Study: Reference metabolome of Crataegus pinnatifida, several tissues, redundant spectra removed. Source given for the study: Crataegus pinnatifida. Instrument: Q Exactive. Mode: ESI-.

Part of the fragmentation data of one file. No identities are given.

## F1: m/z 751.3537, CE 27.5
59.0139 100
141.0171 36
609.3304 9
691.3223 5
89.0245 4
559.2793 3
71.0138 3
101.0244 2

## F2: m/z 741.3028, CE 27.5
96.9601 100
121.0297 6
71.0138 5
59.0139 5
89.0247 4
78.9591 3
191.0559 2
663.3026 2
79.9574 2
101.0243 2

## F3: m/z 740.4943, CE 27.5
61.9883 100
680.5071 3
740.4935 2

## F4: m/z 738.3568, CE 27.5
61.9883 100
59.0139 2
278.2213 2

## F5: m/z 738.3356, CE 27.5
61.9884 100
59.0139 11

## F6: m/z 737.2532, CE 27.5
137.0246 100
93.0346 53
299.0786 15
96.9605 3
71.0140 3

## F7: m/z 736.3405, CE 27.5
61.9884 100

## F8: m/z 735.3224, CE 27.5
116.9286 100
99.9259 10

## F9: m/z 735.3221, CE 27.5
116.9286 100
99.9258 10

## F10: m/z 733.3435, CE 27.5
59.0139 100
141.0171 35
673.3074 3
96.9930 3

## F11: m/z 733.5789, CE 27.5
455.3540 100
277.2173 3

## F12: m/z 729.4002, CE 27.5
641.7599 100
379.3178 91
180.9132 77
378.0563 76
317.8975 75
54.0105 66

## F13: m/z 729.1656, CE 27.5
375.0703 100
135.0453 45
191.0563 39
179.0351 37
201.0172 26
161.0248 23
189.0169 9
134.0373 9
133.0298 7
85.0296 5
87.0087 5
93.0349 4
157.0505 3
567.1341 3

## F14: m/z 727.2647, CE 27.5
116.9286 100
99.9259 7
116.9724 6
117.0195 4
59.0140 2
73.0296 2

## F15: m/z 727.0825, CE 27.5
116.9286 100
300.0276 12
609.1464 11
99.9258 8
271.0253 7
301.0363 4
255.0310 3

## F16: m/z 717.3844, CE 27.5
397.1348 100
283.2647 95
116.9286 92
717.3838 92
92.1012 70
59.0139 36
578.0131 29
247.2898 23
99.8900 22
81.1016 20

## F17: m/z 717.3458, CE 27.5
59.0138 100
141.0170 33
92.1084 2

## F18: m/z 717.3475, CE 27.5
59.0139 100
141.0172 37
211.1342 2
96.9932 2

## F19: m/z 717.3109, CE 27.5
717.3116 100
99.9258 76
115.9207 73
119.0503 62
163.0401 41
96.9602 11
117.0346 7
100.9336 5
553.2633 4
99.0091 4
134.0379 3
61.9882 3
98.9555 2
106.1242 2

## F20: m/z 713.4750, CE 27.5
713.4753 100
677.4990 3

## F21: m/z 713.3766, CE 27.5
713.3806 100
71.0139 94
85.0296 70
101.0245 65
59.0139 63
113.0245 40
121.0295 35
89.0245 33
161.0455 31
73.0295 28
83.0139 19
209.0458 17
507.3347 16
127.0403 16

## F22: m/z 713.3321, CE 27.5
713.3331 100
59.0137 10
71.0141 6
348.1228 4
402.0905 4
85.0298 4
66.0240 3

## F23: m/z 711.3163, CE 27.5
711.3157 100
135.0454 30
179.0350 28
59.0139 17
677.3852 16
665.9337 14
596.5384 14
266.1251 12
113.0725 12

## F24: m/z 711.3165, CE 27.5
711.3161 100
121.0298 30
495.1277 9
59.0140 8
150.9678 8
463.1994 8
99.8978 8
92.0751 7
525.0122 7

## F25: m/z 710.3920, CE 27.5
61.9884 100

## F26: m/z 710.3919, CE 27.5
61.9883 100

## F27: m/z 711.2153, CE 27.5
121.0295 100
71.0138 18
237.0406 10
115.0037 10

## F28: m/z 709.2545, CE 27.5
116.9286 100
99.9258 10

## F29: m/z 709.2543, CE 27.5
116.9287 100
99.9258 10

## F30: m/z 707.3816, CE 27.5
88.9880 100
60.9931 22
59.0138 8
134.0375 6
163.0396 6
647.3975 5
617.3810 5
119.0502 5
193.0506 4
